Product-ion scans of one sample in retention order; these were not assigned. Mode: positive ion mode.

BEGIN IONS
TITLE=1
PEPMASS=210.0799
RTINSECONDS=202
80.049 82
84.959 5
92.049 10
108.044 100
109.029 7
109.047 7
136.039 64
148.020 4
164.067 5
192.065 10
END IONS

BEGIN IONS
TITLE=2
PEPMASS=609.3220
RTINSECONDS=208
609.234 2
609.306 100
END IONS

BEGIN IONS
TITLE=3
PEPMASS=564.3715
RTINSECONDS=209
87.043 16
89.059 33
133.084 100
180.047 15
283.089 20
302.120 15
547.327 18
562.228 17
END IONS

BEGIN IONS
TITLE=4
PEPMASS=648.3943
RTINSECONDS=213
87.046 39
89.059 100
133.090 32
155.068 55
173.079 46
478.487 30
581.725 31
END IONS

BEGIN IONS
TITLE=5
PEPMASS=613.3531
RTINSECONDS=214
89.058 98
110.070 80
252.065 73
325.152 67
610.308 100
END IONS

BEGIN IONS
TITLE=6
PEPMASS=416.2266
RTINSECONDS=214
108.044 5
138.090 20
200.067 5
227.115 12
255.112 33
256.119 7
260.091 4
273.122 100
274.128 15
277.119 6
END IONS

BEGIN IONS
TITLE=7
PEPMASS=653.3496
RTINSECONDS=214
317.036 100
317.129 97
508.120 84
END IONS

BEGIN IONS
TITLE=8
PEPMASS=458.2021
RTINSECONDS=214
124.079 5
138.090 47
281.091 11
286.073 9
299.103 100
300.106 25
301.109 6
317.112 97
318.116 12
321.107 9
END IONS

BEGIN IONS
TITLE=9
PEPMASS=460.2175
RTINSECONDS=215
83.086 6
126.091 9
138.091 18
281.093 13
286.073 7
299.102 100
300.102 16
304.081 6
317.112 62
318.118 14
END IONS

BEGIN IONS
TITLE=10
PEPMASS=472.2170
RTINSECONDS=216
138.089 11
187.094 5
239.091 5
281.088 12
299.102 70
300.103 15
317.112 100
318.113 17
335.122 11
433.102 7
END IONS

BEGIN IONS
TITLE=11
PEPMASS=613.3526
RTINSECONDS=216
201.127 52
290.173 37
387.223 100
END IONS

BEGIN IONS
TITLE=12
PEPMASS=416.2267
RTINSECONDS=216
126.092 6
138.090 10
153.046 5
227.122 5
255.113 28
256.112 8
260.091 8
273.122 100
274.124 17
275.132 10
END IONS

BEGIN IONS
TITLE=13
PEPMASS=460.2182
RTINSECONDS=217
126.091 13
138.089 17
281.090 11
282.087 6
286.067 6
299.103 100
300.107 13
304.084 8
317.114 68
318.115 16
END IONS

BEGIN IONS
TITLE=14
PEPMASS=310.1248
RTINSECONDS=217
80.051 5
108.044 23
130.065 100
131.067 12
136.039 14
157.077 4
219.093 4
248.116 4
292.109 56
293.111 4
END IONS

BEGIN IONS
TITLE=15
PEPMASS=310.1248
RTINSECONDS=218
80.050 3
108.044 21
130.064 100
131.067 11
136.040 14
147.055 3
157.075 7
275.080 5
292.107 46
293.113 4
END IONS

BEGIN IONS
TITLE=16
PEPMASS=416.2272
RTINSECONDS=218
178.087 4
213.105 5
227.119 5
233.150 3
255.111 41
256.109 8
273.124 100
274.125 15
END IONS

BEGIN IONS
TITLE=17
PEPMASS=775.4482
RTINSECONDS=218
157.084 88
322.214 78
660.178 100
END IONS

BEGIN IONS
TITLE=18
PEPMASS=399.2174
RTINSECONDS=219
89.057 49
133.080 44
226.119 50
349.182 48
374.691 58
379.114 41
381.111 50
393.210 51
396.712 100
END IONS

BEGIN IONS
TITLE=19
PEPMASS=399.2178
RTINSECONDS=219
115.961 25
157.015 24
225.080 24
365.113 29
365.163 27
381.117 38
396.705 100
END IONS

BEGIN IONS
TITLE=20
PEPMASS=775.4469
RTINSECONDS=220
539.131 100
644.014 87
END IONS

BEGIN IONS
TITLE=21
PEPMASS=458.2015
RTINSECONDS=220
83.084 9
138.091 36
168.064 7
281.093 10
286.068 13
299.101 100
300.108 12
304.081 10
317.113 82
318.115 7
END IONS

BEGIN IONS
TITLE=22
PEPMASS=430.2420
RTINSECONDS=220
124.076 4
138.092 7
214.115 4
241.096 3
255.113 24
256.118 6
259.103 3
273.123 100
274.126 19
291.135 5
END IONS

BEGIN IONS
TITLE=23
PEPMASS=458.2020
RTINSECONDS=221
126.088 6
138.090 25
168.066 12
281.097 9
286.070 8
299.103 100
300.108 12
304.080 9
317.111 38
318.117 14
END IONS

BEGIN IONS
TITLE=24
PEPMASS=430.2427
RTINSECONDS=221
110.070 6
182.083 6
189.058 5
214.110 8
255.112 36
268.048 4
273.123 100
274.128 12
287.999 5
399.204 5
END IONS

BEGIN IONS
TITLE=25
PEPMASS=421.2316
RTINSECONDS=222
133.084 36
177.109 55
311.114 36
357.134 38
393.213 35
405.203 66
418.220 99
418.718 100
419.207 45
419.299 41
END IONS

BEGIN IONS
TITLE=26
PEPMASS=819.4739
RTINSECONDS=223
197.081 100
460.152 38
476.060 44
END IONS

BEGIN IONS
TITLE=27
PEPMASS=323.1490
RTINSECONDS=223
150.039 4
157.077 3
170.083 6
176.051 3
177.047 100
178.031 14
178.049 15
203.062 13
204.046 3
222.057 4
END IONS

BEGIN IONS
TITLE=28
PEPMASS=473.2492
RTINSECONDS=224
72.081 21
114.102 52
131.128 25
223.074 20
255.102 79
256.105 15
297.113 100
298.111 18
315.120 48
414.189 16
END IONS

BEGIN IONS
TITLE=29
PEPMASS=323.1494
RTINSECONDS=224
136.075 25
150.040 4
157.077 8
164.070 16
170.084 12
177.048 100
178.049 12
196.098 4
203.065 7
204.044 6
END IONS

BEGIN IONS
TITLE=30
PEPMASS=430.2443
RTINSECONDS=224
84.080 7
133.081 11
159.065 10
187.078 7
216.120 9
255.111 44
256.117 7
273.124 100
274.124 34
275.128 8
END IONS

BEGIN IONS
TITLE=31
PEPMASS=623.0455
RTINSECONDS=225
331.953 9
393.971 16
413.976 10
415.973 9
455.988 14
475.994 19
477.990 29
540.005 100
541.008 12
558.016 27
END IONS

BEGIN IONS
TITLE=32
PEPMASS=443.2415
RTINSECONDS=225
107.049 15
114.102 100
131.128 31
225.091 98
226.095 11
267.101 34
285.112 20
319.177 10
384.181 12
426.215 10
END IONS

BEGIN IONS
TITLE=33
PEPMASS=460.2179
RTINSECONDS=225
83.085 4
126.091 5
271.104 4
281.092 21
299.103 100
300.104 15
301.105 5
317.113 74
318.114 25
319.107 3
END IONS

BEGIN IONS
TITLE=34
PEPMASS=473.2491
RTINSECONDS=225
114.103 13
255.103 10
281.091 8
297.112 22
299.103 100
300.106 18
315.118 6
317.112 94
318.115 18
414.192 7
END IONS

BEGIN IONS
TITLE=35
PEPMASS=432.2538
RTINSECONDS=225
89.060 18
133.087 16
255.116 8
273.123 100
274.123 9
305.154 5
349.179 11
361.179 8
375.193 9
393.213 9
END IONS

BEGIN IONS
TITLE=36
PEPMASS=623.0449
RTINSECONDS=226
331.953 7
393.972 16
413.978 11
415.971 11
455.990 14
475.995 17
477.989 33
540.005 100
541.006 8
558.016 31
END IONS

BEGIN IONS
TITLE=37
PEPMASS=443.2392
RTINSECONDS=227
72.080 36
114.103 81
131.128 21
180.103 10
225.090 100
226.094 12
253.085 14
267.099 35
285.112 38
385.184 13
END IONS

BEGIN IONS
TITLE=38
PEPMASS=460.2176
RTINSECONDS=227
83.085 4
120.082 6
126.096 4
183.117 4
268.064 4
281.089 13
299.102 100
300.103 17
317.113 67
318.114 15
END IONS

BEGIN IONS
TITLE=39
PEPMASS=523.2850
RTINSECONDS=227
89.059 29
243.126 24
261.125 48
429.096 22
504.172 29
520.263 100
520.766 80
521.138 22
521.267 86
521.776 34
END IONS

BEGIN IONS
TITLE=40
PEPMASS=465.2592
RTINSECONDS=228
89.059 47
166.088 23
172.091 26
233.135 20
349.182 30
448.095 20
449.232 20
462.243 100
462.745 85
463.238 42
END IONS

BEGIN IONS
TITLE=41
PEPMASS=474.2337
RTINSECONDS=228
138.092 2
281.090 14
297.111 4
299.102 98
300.106 19
317.112 100
318.116 21
319.119 6
348.153 2
349.161 3
END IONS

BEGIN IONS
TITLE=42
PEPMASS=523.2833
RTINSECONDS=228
89.059 45
133.085 100
155.070 53
177.112 32
261.129 38
267.120 35
520.184 41
520.269 54
520.758 81
521.255 64
END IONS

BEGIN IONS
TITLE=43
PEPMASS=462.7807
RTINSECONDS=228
133.085 19
263.134 13
299.100 29
300.106 9
317.113 100
318.119 35
349.178 18
405.187 8
438.247 9
461.204 11
END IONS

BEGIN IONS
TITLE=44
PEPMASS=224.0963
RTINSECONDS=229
65.039 5
80.050 59
81.052 7
92.049 13
93.035 6
108.044 100
110.058 7
136.039 64
178.082 4
206.079 16
END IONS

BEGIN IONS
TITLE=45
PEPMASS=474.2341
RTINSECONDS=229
137.063 3
273.141 6
274.151 4
281.092 8
299.102 98
300.105 16
301.104 4
317.113 100
318.118 17
348.154 5
END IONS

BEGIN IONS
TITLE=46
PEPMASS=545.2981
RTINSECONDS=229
89.062 59
133.085 37
177.113 55
195.121 20
208.110 23
211.098 21
419.215 23
542.279 100
542.780 57
543.274 20
END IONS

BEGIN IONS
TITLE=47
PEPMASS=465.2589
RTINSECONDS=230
89.059 27
133.087 100
144.076 24
177.111 48
251.085 23
305.157 29
352.148 23
448.100 33
462.243 72
463.234 48
END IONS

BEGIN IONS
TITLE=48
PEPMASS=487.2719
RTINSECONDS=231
133.089 22
206.120 22
291.167 20
355.176 20
393.217 20
426.086 22
481.256 19
484.254 100
484.752 65
485.252 51
END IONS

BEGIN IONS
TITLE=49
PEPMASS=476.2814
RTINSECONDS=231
89.059 7
133.084 5
299.100 12
300.107 4
317.113 100
318.117 10
319.112 3
348.153 6
437.239 6
473.243 6
END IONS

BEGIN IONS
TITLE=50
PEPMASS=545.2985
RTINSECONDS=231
89.059 92
133.083 100
137.062 26
155.066 33
239.151 30
261.128 36
437.231 30
542.273 30
543.231 28
543.279 41
END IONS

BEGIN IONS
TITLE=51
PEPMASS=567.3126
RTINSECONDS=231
111.042 52
131.070 41
133.086 59
144.078 42
177.110 62
287.152 56
393.213 50
564.288 95
564.796 91
565.306 100
END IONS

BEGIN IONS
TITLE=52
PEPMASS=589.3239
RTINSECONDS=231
133.088 100
217.101 42
305.157 47
422.174 35
586.056 39
586.297 69
586.814 81
587.215 35
587.305 73
587.812 48
END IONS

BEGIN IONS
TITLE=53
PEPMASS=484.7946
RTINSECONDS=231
89.061 93
133.086 71
217.112 59
243.086 55
243.135 61
273.131 80
449.231 58
482.285 100
END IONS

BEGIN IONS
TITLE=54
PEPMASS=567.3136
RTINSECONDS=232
89.061 37
133.086 32
261.126 18
393.206 34
437.239 16
564.218 18
564.287 100
564.789 54
565.175 16
565.289 53
END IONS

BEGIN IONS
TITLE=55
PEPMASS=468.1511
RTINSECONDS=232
89.059 9
180.102 8
297.085 8
360.093 8
404.123 11
414.109 10
432.119 100
433.122 18
450.127 82
451.134 40
END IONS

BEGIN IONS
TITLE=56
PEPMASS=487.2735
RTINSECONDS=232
89.059 35
124.081 19
133.086 100
134.088 17
177.110 39
343.150 16
371.135 17
484.253 37
484.752 29
485.250 16
END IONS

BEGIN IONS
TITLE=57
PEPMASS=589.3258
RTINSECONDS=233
89.060 43
133.084 71
137.063 34
175.096 32
177.111 76
199.095 49
243.123 29
586.302 100
586.806 32
587.309 34
END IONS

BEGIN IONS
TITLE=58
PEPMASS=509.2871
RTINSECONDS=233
133.085 46
313.112 25
325.100 20
393.208 26
429.133 21
437.242 40
506.273 84
506.766 100
507.271 43
END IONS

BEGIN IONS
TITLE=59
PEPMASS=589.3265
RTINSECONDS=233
89.059 35
133.087 30
177.109 28
265.173 12
305.157 19
349.192 14
393.203 15
586.303 100
586.805 58
587.309 33
END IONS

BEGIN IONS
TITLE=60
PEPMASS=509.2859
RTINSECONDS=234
133.085 31
277.111 16
303.095 19
338.828 18
432.135 18
504.514 16
506.268 100
506.771 49
507.273 17
END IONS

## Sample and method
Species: Homo sapiens
MS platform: maXis
Clinical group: ulcerative colitis
Material: feces
Dataset: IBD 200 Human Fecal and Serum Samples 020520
